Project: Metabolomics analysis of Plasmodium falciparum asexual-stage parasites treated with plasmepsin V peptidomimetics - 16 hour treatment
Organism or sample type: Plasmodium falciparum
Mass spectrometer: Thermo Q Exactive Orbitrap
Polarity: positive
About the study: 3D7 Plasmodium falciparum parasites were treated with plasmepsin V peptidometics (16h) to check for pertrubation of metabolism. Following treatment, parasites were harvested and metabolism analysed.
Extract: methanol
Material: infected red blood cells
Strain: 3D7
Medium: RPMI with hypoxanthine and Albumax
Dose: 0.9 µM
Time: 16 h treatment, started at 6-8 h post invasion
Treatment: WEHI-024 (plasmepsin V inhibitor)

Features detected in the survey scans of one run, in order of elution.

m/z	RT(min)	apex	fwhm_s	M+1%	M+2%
340.293	0.10	3.5e4	5	-	-
1095.247	0.26	4.2e4	5	-	-
227.152	0.28	4.5e4	19	-	-
413.790	0.30	3.5e4	6	-	-
163.133	0.30	3.5e4	8	-	-
720.773	0.31	3.3e4	5	-	-
1273.698	0.33	3.5e4	7	-	-
495.882	0.39	6.1e4	16	-	-
916.292	0.39	3.3e4	6	-	-
453.409	0.44	5.2e4	49	-	-
327.008	0.46	4.4e4	20	-	-
163.075	0.46	3.6e4	13	-	-
340.315	0.49	3.5e4	21	-	-
1125.742	0.52	3.9e4	6	-	-
780.799	0.54	5.0e4	11	-	-
928.756	0.55	4.5e4	12	-	-
1231.711	0.57	3.4e4	7	-	-
227.219	0.60	4.5e4	6	-	-
843.802	0.60	3.9e4	5	-	-
227.152	0.64	3.8e4	17	-	-
128.972	0.65	4.2e4	15	-	-
227.138	0.67	5.0e4	16	-	-
581.837	0.67	4.7e4	9	-	-
128.938	0.67	4.1e4	5	-	-
1273.703	0.67	3.9e4	6	-	-
352.754	0.67	3.5e4	9	-	-
340.329	0.68	5.2e4	8	42	-
227.214	0.68	4.0e4	9	-	-
833.782	0.70	3.3e4	13	-	-
373.233	0.72	4.7e4	12	-	-
759.820	0.76	4.2e4	14	-	-
875.773	0.76	3.6e4	11	-	-
790.321	0.80	4.8e4	4	-	-
700.625	0.80	3.7e4	16	-	-
475.873	0.81	4.3e4	21	-	-
528.855	0.83	3.9e4	15	-	-
342.265	0.83	3.6e4	6	-	-
128.963	0.88	3.3e4	11	-	-
373.232	0.91	5.1e4	9	-	-
833.781	0.93	3.9e4	4	-	-
896.285	0.93	3.8e4	7	-	-
1095.249	0.93	3.6e4	6	-	-
193.143	0.93	3.5e4	14	-	-
444.874	0.96	3.3e4	7	-	-
938.273	0.97	3.7e4	5	-	-
239.127	0.99	3.4e4	18	-	-
916.292	0.99	3.3e4	8	-	-
422.890	1.01	3.6e4	3	-	-
128.938	1.05	4.2e4	13	-	-
475.873	1.09	4.6e4	15	-	-
675.338	1.09	3.7e4	17	-	-
748.328	1.09	3.6e4	23	-	-
539.848	1.10	3.3e4	6	-	-
1032.759	1.10	3.3e4	14	-	-
980.264	1.10	3.2e4	14	-	-
435.854	1.12	4.9e4	5	-	-
128.972	1.12	3.9e4	17	-	-
128.963	1.12	3.3e4	11	-	-
128.943	1.15	3.8e4	15	-	-
340.327	1.17	4.6e4	16	-	-
227.213	1.17	3.3e4	16	-	-
340.315	1.20	4.0e4	19	-	-
1095.248	1.22	3.7e4	6	-	-
1167.738	1.22	3.3e4	12	-	-
389.812	1.25	3.8e4	9	-	-
782.773	1.25	3.4e4	8	-	-
1137.736	1.25	3.4e4	17	-	-
453.277	1.26	5.9e4	160	-	-
636.792	1.26	5.3e4	32	-	-
227.152	1.26	4.3e4	30	-	-
720.776	1.26	4.2e4	5	-	-
833.783	1.28	3.7e4	14	-	-
128.963	1.30	3.4e4	10	-	-
759.319	1.31	4.9e4	7	-	-
1273.699	1.33	4.8e4	5	-	-
990.756	1.35	6.8e4	54	-	-
844.775	1.36	4.2e4	6	-	-
1200.714	1.36	4.0e4	10	-	-
1011.766	1.38	3.6e4	15	-	-
1242.702	1.41	4.3e4	12	-	-
352.754	1.41	3.4e4	26	-	-
1083.755	1.46	5.3e4	17	-	-
832.311	1.46	4.7e4	36	-	-
466.843	1.47	5.9e4	27	-	-
1158.718	1.47	4.4e4	24	-	-
612.835	1.49	5.3e4	15	-	-
1095.744	1.49	3.4e4	14	-	-
759.319	1.51	5.1e4	13	-	-
365.207	1.51	3.5e4	6	-	-
658.773	1.52	9.6e4	209	-	-
227.218	1.55	4.2e4	10	-	-
1200.711	1.55	3.5e4	10	-	-
453.409	1.57	4.9e4	8	-	-
227.138	1.59	3.8e4	10	-	-
340.340	1.59	3.8e4	7	-	-
665.817	1.59	3.7e4	18	-	-
132.965	1.59	3.3e4	11	-	-
780.800	1.60	5.6e4	11	-	-
717.329	1.60	5.4e4	13	-	-
885.293	1.60	4.7e4	9	-	-
